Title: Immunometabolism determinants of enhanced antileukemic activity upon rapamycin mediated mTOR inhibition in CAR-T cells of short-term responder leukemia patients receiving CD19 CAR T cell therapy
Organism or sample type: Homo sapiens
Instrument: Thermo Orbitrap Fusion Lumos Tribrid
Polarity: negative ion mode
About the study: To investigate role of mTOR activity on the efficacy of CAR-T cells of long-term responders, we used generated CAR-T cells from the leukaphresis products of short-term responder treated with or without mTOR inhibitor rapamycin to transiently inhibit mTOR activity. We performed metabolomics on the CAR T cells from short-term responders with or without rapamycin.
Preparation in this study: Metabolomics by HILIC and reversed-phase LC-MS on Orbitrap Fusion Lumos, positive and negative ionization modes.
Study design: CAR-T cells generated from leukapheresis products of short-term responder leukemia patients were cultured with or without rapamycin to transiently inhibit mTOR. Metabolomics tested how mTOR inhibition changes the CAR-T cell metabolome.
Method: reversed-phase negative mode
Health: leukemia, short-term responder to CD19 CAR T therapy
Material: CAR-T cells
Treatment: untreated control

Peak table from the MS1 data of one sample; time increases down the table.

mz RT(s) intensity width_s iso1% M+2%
514.8925 60 3.5e5 6 - -
782.3645 60 3.5e5 6 57 -
990.3055 60 3.2e5 6 67 -
748.3701 60 3.2e5 5 80 -
839.8153 60 3.0e5 4 - -
816.3583 60 2.9e5 5 93 -
956.3117 60 2.8e5 6 - -
1024.2986 60 2.3e5 4 - -
884.3452 60 2.2e5 4 - -
763.8442 60 1.9e5 5 - -
986.3269 60 1.6e5 4 - -
747.8690 61 7.1e5 6 35 -
755.8565 61 4.2e5 6 39 -
679.8820 61 4.0e5 6 58 -
891.8315 61 3.6e5 4 - -
789.8506 61 3.6e5 6 - -
721.8630 61 3.5e5 4 - -
1053.8113 61 3.3e5 5 - -
771.8292 61 2.9e5 4 - -
703.8418 61 2.9e5 5 - -
993.8117 61 2.9e5 5 89 -
1095.7943 61 2.3e5 3 - -
941.7972 61 2.1e5 4 - -
729.8507 61 1.8e5 3 - -
857.8374 61 4.2e5 6 - -
922.3178 61 3.9e5 5 - -
805.8227 61 2.9e5 6 - -
831.8313 61 1.9e5 5 - -
1001.7989 61 1.9e5 4 - -
823.8440 62 3.6e5 5 50 -
959.8188 62 2.9e5 4 - -
925.8243 62 2.7e5 4 - -
907.8033 62 1.8e5 4 - -
1126.2800 62 1.6e5 4 - -
246.9449 62 6.8e5 7 - -
518.8948 62 4.6e5 5 - -
985.8245 62 4.5e5 6 - -
1042.8157 62 4.1e5 5 - -
974.4940 62 3.8e5 5 93 -
156.9755 62 3.6e5 6 - -
1314.0978 62 3.5e5 3 - -
1364.7456 62 3.3e5 3 - -
380.9041 62 3.2e5 5 - -
1291.7688 62 3.2e5 5 - -
918.3388 62 2.9e5 4 - -
1121.7968 62 2.5e5 6 - -
873.8098 62 2.4e5 5 - -
1405.2472 62 2.0e5 4 - -
358.9222 62 1.8e5 5 - -
665.3746 63 7.4e5 5 72 -
1160.7849 63 7.4e5 4 - -
974.1604 63 7.2e5 4 - -
1404.7480 63 6.9e5 4 - -
1183.7777 63 6.3e5 4 - -
1378.7396 63 5.6e5 4 - -
956.8205 63 5.3e5 5 - -
1155.7941 63 5.2e5 6 - -
1110.4693 63 5.1e5 4 - -
997.1572 63 4.7e5 4 - -
1178.4571 63 4.5e5 5 - -
722.8588 63 4.3e5 4 - -
654.8704 63 4.1e5 4 - -
450.9077 63 4.1e5 6 - -
1065.4794 63 4.0e5 4 279 -
1070.7997 63 4.0e5 6 - -
1143.7806 63 3.8e5 3 - -
382.9198 63 3.7e5 5 - -
1166.1098 63 3.7e5 4 - -
1229.4388 63 3.4e5 4 - -
858.8340 63 3.3e5 5 - -
1252.1029 63 3.1e5 4 - -
790.8470 63 2.9e5 6 - -
516.8792 63 2.8e5 4 - -
1075.7920 63 2.7e5 4 - -
151.0708 63 2.7e5 57 - -
926.8227 63 2.6e5 6 - -
448.8921 63 2.4e5 4 - -
1062.8015 63 2.3e5 4 - -
584.8673 63 2.3e5 4 - -
1058.7927 63 2.2e5 6 - -
1370.7503 64 7.5e5 4 - -
1183.4478 64 7.2e5 4 - -
1216.7591 64 6.9e5 4 - -
1206.1100 64 6.9e5 4 - -
1274.0968 64 6.3e5 3 - -
1344.7464 64 5.7e5 4 - -
586.8822 64 5.6e5 5 - -
1155.4601 64 5.6e5 4 - -
1188.7720 64 5.3e5 3 - -
1025.1447 64 5.0e5 4 - -
1209.2741 64 4.9e5 4 - -
945.3107 64 4.9e5 3 155 -
1002.4816 64 4.9e5 4 - -
1182.7655 64 4.7e5 5 - -
1133.1325 64 4.6e5 5 - -
1116.1278 64 4.4e5 4 - -
1303.2672 64 4.4e5 4 - -
1161.1196 64 4.3e5 4 - -
1269.2728 64 4.3e5 5 117 -
1075.4600 64 4.3e5 4 - -
